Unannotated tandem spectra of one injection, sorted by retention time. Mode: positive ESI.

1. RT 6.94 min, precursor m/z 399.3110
131.9561; 86.3% | 137.1319; 76.1% | 141.9926; 93.2% | 191.9564; 87.5% | 194.9457; 100.0% | 245.9135; 77.3% | 246.9995; 52.3% | 247.8979; 71.6% | 266.0339; 40.9% | 289.9926; 72.7% | 294.9780; 47.7% | 333.2195; 64.8% | 372.0244; 60.2% | 380.2954; 54.5% | 392.0732; 44.3%.

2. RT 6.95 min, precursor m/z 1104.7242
268.1288; 8.4% | 282.2864; 7.5% | 398.3882; 7.6% | 413.3103; 7.6% | 575.5208; 7.8% | 598.3530; 7.7% | 619.2877; 9.1% | 637.4341; 7.9% | 644.0005; 9.9% | 654.4161; 8.5% | 664.6008; 14.4% | 665.6036; 6.6% | 682.6378; 100.0% | 683.6360; 82.5% | 684.6242; 18.8% | 945.7714; 7.7% | 1061.4401; 7.4% | 1090.9996; 6.7%.

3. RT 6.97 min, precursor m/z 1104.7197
107.0505; 6.8% | 135.0853; 5.9% | 155.1947; 6.1% | 258.9603; 5.3% | 300.2920; 9.7% | 363.1602; 5.0% | 365.3395; 5.7% | 483.3784; 5.1% | 508.3346; 6.1% | 567.3886; 5.5% | 570.3294; 6.3% | 664.6216; 12.5% | 665.6138; 7.7% | 680.6490; 8.9% | 682.6342; 100.0% | 683.6371; 37.7% | 684.6351; 12.5% | 1101.5953; 5.4%.

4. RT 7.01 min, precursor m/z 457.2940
109.0974; 10.7% | 133.1005; 12.3% | 150.0977; 9.8% | 163.1115; 9.7% | 169.1209; 13.9% | 181.1173; 10.3% | 190.1191; 16.9% | 202.0771; 13.9% | 208.8665; 10.9% | 226.1432; 27.6% | 241.1225; 10.5% | 263.1511; 9.8% | 281.1713; 10.2% | 327.1860; 11.0% | 354.3274; 11.1% | 381.2831; 10.5% | 388.3441; 11.2% | 457.2884; 100.0%.

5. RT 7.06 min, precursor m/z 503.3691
117.0893; 28.8% | 123.0783; 32.4% | 132.0850; 22.1% | 133.0979; 100.0% | 145.0982; 22.4% | 147.1167; 29.4% | 149.1029; 25.1% | 153.0959; 33.8% | 172.1103; 40.5% | 187.1146; 30.1% | 205.1717; 36.8% | 237.1658; 33.4% | 251.1223; 35.4% | 261.1086; 22.7% | 386.1436; 26.1% | 402.2301; 28.4% | 465.3344; 20.7% | 486.3203; 20.4%.

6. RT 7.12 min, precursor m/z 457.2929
105.0688; 4.4% | 122.1039; 5.3% | 131.0818; 6.3% | 137.0589; 4.6% | 145.1007; 12.2% | 167.0675; 6.0% | 174.1310; 5.3% | 199.1465; 5.4% | 201.1239; 4.7% | 219.0981; 6.7% | 219.1332; 4.7% | 227.1803; 6.9% | 313.1725; 4.4% | 328.2003; 5.2% | 351.3060; 5.8% | 427.3572; 4.9% | 439.3062; 5.4% | 457.2898; 100.0%.

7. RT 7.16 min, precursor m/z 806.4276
185.0932; 58.2% | 188.1395; 63.9% | 221.1102; 73.8% | 269.2003; 85.2% | 313.2044; 66.4% | 330.1783; 71.3% | 372.2121; 68.0% | 391.2289; 72.1% | 464.2861; 82.8% | 482.2778; 85.2% | 569.3773; 72.1% | 604.5179; 91.0% | 629.4092; 64.8% | 662.5872; 77.8% | 706.5287; 60.6% | 744.9969; 59.0% | 748.4406; 100.0% | 751.3631; 75.4%.

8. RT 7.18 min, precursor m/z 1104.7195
282.2734; 6.6% | 300.2923; 14.8% | 483.3563; 5.6% | 495.3531; 5.6% | 514.8006; 6.6% | 598.3994; 5.3% | 599.2336; 6.3% | 643.9426; 6.9% | 664.6278; 24.9% | 680.6545; 22.2% | 681.6701; 5.7% | 682.4977; 6.2% | 682.6339; 100.0% | 683.6302; 68.5% | 684.5751; 7.5% | 684.6392; 23.0% | 925.6548; 6.0% | 1101.9664; 6.7%.

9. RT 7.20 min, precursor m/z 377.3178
107.0840; 20.9% | 108.0925; 17.5% | 142.0568; 12.8% | 145.0979; 11.9% | 157.0994; 100.0% | 158.1025; 11.9% | 159.1107; 40.6% | 171.1138; 20.7% | 215.0829; 16.4% | 223.1481; 13.0% | 237.1626; 19.3% | 253.1876; 23.1% | 287.1186; 15.7% | 288.9858; 13.5% | 291.2598; 13.7% | 304.2217; 13.7% | 307.2439; 13.7% | 375.2653; 12.4%.

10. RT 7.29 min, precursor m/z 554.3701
110.0623; 7.8% | 117.0876; 11.8% | 150.1310; 6.4% | 223.0687; 5.6% | 232.1487; 6.3% | 284.2768; 6.2% | 340.3192; 18.6% | 340.3497; 7.9% | 341.3246; 12.0% | 353.2262; 5.3% | 366.3408; 6.7% | 372.2100; 5.4% | 453.0015; 7.4% | 497.2866; 9.4% | 498.3018; 15.6% | 505.3379; 7.2% | 551.3656; 5.7% | 554.3763; 100.0%.

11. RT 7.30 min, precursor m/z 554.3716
123.1135; 7.0% | 179.1277; 8.9% | 221.1341; 11.3% | 283.2248; 6.0% | 284.2343; 5.5% | 291.2290; 5.3% | 298.1849; 7.6% | 340.3168; 36.0% | 407.3293; 6.7% | 439.1554; 8.4% | 443.3212; 6.3% | 448.0496; 5.7% | 495.3248; 7.9% | 497.2873; 9.9% | 498.2789; 6.4% | 505.3294; 7.5% | 515.2844; 6.0% | 554.3748; 100.0%.

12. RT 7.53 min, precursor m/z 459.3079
107.0903; 4.2% | 111.0773; 3.4% | 137.0961; 3.0% | 147.1047; 3.2% | 151.1393; 4.3% | 177.0886; 3.7% | 181.1145; 3.3% | 191.1022; 2.7% | 235.0699; 3.2% | 244.0953; 3.8% | 261.1788; 3.0% | 273.1361; 2.8% | 337.1995; 4.5% | 339.2003; 2.9% | 412.2248; 3.0% | 423.3524; 3.6% | 438.3202; 2.7% | 459.3067; 100.0%.

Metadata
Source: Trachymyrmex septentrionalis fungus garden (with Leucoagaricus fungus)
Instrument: maXis
Study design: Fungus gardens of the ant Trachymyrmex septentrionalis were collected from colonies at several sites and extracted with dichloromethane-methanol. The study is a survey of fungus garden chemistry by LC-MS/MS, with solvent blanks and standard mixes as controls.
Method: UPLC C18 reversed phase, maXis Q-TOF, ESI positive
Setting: Florida (colony collection site)
Latitude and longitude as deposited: 30.34 N, 84.25 W
Material: fungus garden
Extract: dichloromethane-methanol 2:1
Health: healthy
Dataset: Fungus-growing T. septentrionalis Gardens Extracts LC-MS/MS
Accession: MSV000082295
